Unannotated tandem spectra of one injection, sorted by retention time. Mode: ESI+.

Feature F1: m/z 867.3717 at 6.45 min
437.194 10% / 453.169 100% / 454.176 26% / 455.166 13% / 605.560 5% / 606.553 5%

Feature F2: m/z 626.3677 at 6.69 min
415.973 3% / 456.994 2% / 477.987 2% / 478.994 4% / 540.005 3% / 541.008 10% / 559.018 4% / 622.029 5% / 623.032 100% / 624.033 32%

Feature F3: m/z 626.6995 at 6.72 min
129.103 6% / 136.076 6% / 476.996 7% / 541.009 20% / 542.007 11% / 559.019 6% / 622.025 6% / 623.030 98% / 624.035 100% / 625.036 9%

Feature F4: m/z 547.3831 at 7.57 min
493.994 2% / 503.147 4% / 547.382 100%

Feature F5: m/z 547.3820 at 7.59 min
341.306 6% / 503.146 6% / 504.139 6% / 547.380 100%

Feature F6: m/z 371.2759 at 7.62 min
283.262 7% / 310.300 6% / 324.326 9% / 371.276 100%

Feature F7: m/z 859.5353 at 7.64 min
135.004 4% / 283.020 52% / 575.500 8% / 576.502 4% / 857.516 13% / 859.538 100%

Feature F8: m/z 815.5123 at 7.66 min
146.983 1% / 184.074 62% / 185.076 3% / 207.997 3% / 628.524 2% / 629.550 3% / 633.576 2% / 815.513 100%

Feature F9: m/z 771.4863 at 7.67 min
146.983 2% / 184.073 10% / 603.520 2% / 627.532 2% / 771.487 100%

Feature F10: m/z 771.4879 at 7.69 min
184.073 13% / 264.265 1% / 768.624 1% / 771.488 100%

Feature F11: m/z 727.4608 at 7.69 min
135.003 2% / 184.074 2% / 627.540 1% / 727.462 100%

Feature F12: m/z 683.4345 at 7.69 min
597.331 1% / 683.433 100%

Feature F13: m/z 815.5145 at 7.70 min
184.072 100% / 185.079 4% / 186.078 3% / 815.513 62%

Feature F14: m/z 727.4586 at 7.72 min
135.002 4% / 184.071 6% / 727.460 100%

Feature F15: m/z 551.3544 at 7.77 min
345.233 1% / 551.355 100%

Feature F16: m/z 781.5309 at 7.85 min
107.969 5% / 124.998 5% / 146.983 12% / 184.072 71% / 725.516 5% / 781.528 100%

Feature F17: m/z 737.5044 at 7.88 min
135.004 7% / 184.072 11% / 475.211 7% / 737.506 100%

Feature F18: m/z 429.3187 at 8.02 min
90.977 4% / 311.294 18% / 429.323 100%

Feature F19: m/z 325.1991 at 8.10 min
186.222 100% / 187.227 49% / 323.145 42%

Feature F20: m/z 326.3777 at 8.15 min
186.223 35% / 187.226 3% / 326.380 100%

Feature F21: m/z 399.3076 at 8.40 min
133.969 5% / 135.004 7% / 311.293 100% / 312.298 19% / 399.306 58%

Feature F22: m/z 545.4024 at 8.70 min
135.002 3% / 184.073 3% / 545.403 100%

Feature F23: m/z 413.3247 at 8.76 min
86.097 4% / 125.001 3% / 237.111 4% / 321.212 14% / 339.220 5% / 413.324 100%

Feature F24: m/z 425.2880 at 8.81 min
123.041 5% / 425.287 100%

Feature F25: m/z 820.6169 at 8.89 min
184.074 100% / 185.077 13% / 186.078 4% / 632.569 4% / 633.585 18% / 634.583 8% / 761.548 11% / 762.543 6% / 763.548 5% / 820.611 12%

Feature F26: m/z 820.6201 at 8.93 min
184.073 100% / 185.076 12% / 615.563 6% / 633.583 18% / 634.585 12% / 637.558 5% / 761.538 10% / 762.580 5% / 817.640 4% / 820.617 13%

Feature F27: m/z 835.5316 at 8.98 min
146.982 34% / 184.073 61% / 575.504 100% / 576.505 38% / 577.518 21% / 653.550 25% / 654.546 13% / 777.543 17% / 778.541 14% / 780.555 20%

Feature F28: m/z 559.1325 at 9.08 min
357.067 4% / 559.130 100%

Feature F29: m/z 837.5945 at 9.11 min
146.982 24% / 184.073 37% / 207.998 9% / 575.503 46% / 576.510 27% / 577.515 16% / 653.549 21% / 777.541 12% / 780.552 16% / 837.594 100%

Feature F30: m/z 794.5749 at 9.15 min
125.000 3% / 146.982 3% / 184.073 100% / 185.076 13% / 186.079 5% / 605.550 5% / 606.556 6% / 653.553 3% / 791.620 4% / 794.569 21%

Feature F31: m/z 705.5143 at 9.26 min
184.073 24% / 211.090 2% / 226.953 4% / 604.537 6% / 605.549 7% / 703.487 3% / 705.512 100%

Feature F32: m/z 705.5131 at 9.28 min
184.072 47% / 226.948 6% / 311.177 5% / 339.287 9% / 604.540 8% / 605.545 16% / 606.543 8% / 705.513 100%

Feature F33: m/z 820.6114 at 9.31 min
146.984 5% / 184.074 100% / 185.076 11% / 186.077 7% / 615.567 4% / 633.583 24% / 634.588 15% / 761.543 10% / 762.556 7% / 820.617 10%

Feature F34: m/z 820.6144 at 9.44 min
184.073 100% / 185.077 10% / 631.568 5% / 633.580 21% / 634.590 9% / 761.541 8% / 762.556 5% / 818.532 7% / 819.027 11% / 820.618 8%

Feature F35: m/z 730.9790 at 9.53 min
137.057 3% / 184.074 100% / 185.078 5% / 337.167 5% / 339.290 6% / 589.482 4% / 631.435 4% / 632.577 3% / 728.514 3% / 730.975 32%

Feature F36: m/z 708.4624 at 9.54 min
123.041 6% / 242.848 7% / 705.479 5% / 708.469 100%

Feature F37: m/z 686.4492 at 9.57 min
575.500 4% / 683.446 5% / 686.450 100%

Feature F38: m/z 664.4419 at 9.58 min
123.043 5% / 184.070 4% / 237.145 3% / 311.295 28% / 495.284 4% / 661.470 6% / 664.438 100%

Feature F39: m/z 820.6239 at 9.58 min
146.982 7% / 184.073 100% / 185.077 11% / 186.076 6% / 633.583 37% / 634.590 14% / 637.555 4% / 761.548 12% / 762.542 7% / 820.620 9%

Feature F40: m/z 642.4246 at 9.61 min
195.100 3% / 283.260 7% / 284.263 3% / 311.296 4% / 639.402 4% / 640.600 4% / 642.425 100%

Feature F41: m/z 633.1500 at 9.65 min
223.065 3% / 287.008 3% / 299.057 2% / 355.072 2% / 357.069 4% / 358.068 5% / 598.403 3% / 598.905 2% / 631.454 3% / 633.152 100%

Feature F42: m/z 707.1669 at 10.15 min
95.087 2% / 184.073 3% / 223.065 3% / 301.061 3% / 355.071 4% / 356.067 2% / 357.067 4% / 359.029 2% / 606.554 4% / 707.169 100%

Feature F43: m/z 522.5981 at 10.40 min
184.071 11% / 184.889 9% / 223.094 6% / 237.111 4% / 270.310 4% / 277.138 4% / 293.132 3% / 460.290 3% / 519.372 5% / 522.597 100%

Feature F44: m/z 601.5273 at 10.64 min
181.081 7% / 183.063 6% / 265.107 6% / 337.168 9% / 341.157 6% / 598.543 10% / 599.351 6% / 599.480 7% / 599.532 8% / 601.530 100%

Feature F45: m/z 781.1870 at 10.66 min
146.982 4% / 184.072 39% / 185.077 4% / 299.061 6% / 300.061 4% / 301.058 4% / 355.067 10% / 356.075 5% / 360.034 5% / 781.187 100%

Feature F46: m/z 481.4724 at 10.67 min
198.184 14% / 225.234 15% / 226.217 98% / 227.220 18% / 243.242 12% / 281.296 12% / 282.280 100% / 283.280 30% / 299.304 15% / 310.311 18%

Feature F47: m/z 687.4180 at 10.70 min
123.041 3% / 197.077 4% / 209.077 4% / 217.104 4% / 223.096 7% / 369.151 3% / 589.507 5% / 685.433 26% / 685.572 6% / 687.416 100%

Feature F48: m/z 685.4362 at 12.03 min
685.436 100%

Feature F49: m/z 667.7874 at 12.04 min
311.295 11% / 439.204 8% / 440.206 11% / 495.274 10% / 496.269 22% / 497.270 8% / 552.333 35% / 553.340 11% / 608.393 15% / 667.788 100%

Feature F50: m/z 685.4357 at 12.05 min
685.435 100%

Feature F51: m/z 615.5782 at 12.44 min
123.039 4% / 137.058 3% / 163.075 2% / 181.085 5% / 197.078 2% / 237.109 3% / 369.183 2% / 613.447 2% / 613.541 4% / 615.579 100%

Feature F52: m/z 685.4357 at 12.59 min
123.041 7% / 137.057 7% / 163.072 4% / 237.107 6% / 329.159 7% / 365.195 5% / 397.179 5% / 683.410 6% / 683.601 5% / 685.436 100%

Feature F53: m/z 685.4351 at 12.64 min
137.057 6% / 195.099 14% / 221.115 6% / 253.105 8% / 327.138 6% / 329.153 5% / 367.161 6% / 682.393 6% / 683.432 14% / 685.434 100%

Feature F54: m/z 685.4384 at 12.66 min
123.044 5% / 193.082 6% / 223.093 5% / 237.106 5% / 253.105 4% / 683.436 11% / 683.541 4% / 683.644 4% / 685.434 100%

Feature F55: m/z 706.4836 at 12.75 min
123.044 4% / 179.068 5% / 181.083 6% / 197.076 4% / 264.128 4% / 703.544 5% / 706.483 100%

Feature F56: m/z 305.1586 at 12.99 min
104.992 6% / 167.994 7% / 191.065 5% / 212.239 7% / 247.130 5% / 249.106 8% / 303.142 28% / 305.157 100%

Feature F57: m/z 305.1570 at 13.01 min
123.074 4% / 167.995 6% / 212.236 7% / 249.110 5% / 303.142 19% / 305.157 100%

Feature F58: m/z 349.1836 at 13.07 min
179.064 3% / 209.082 4% / 235.093 8% / 237.105 3% / 291.119 4% / 291.156 6% / 293.137 7% / 347.135 4% / 347.169 15% / 349.183 100%

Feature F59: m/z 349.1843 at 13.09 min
221.112 3% / 233.112 3% / 293.137 4% / 347.167 16% / 349.183 100%

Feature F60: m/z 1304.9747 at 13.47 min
683.953 26% / 685.955 10% / 701.961 100% / 702.962 16% / 703.959 48% / 704.961 5% / 711.958 20% / 712.966 6% / 713.963 7% / 1304.976 25%

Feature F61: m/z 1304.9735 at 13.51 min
622.036 6% / 683.949 22% / 685.954 9% / 701.964 100% / 702.968 15% / 703.957 41% / 704.961 8% / 711.961 15% / 713.943 7% / 1304.979 18%

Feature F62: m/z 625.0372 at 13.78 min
393.971 2% / 455.987 2% / 475.994 2% / 477.990 4% / 540.007 11% / 558.016 4% / 622.028 100% / 623.031 17%

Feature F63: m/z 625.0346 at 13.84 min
393.971 2% / 455.988 2% / 475.994 2% / 477.989 4% / 540.007 11% / 558.017 4% / 622.029 100% / 623.032 18%

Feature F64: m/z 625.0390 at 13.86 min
393.970 2% / 455.988 2% / 475.995 2% / 477.990 4% / 540.006 12% / 558.018 4% / 622.029 100% / 623.032 17%

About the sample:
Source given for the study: food metagenome
Acquired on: maXis
Material: food and beverage
Extract: ethanol
Method: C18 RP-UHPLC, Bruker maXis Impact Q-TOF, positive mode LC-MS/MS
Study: Global Foodomics dataset 3500
Repository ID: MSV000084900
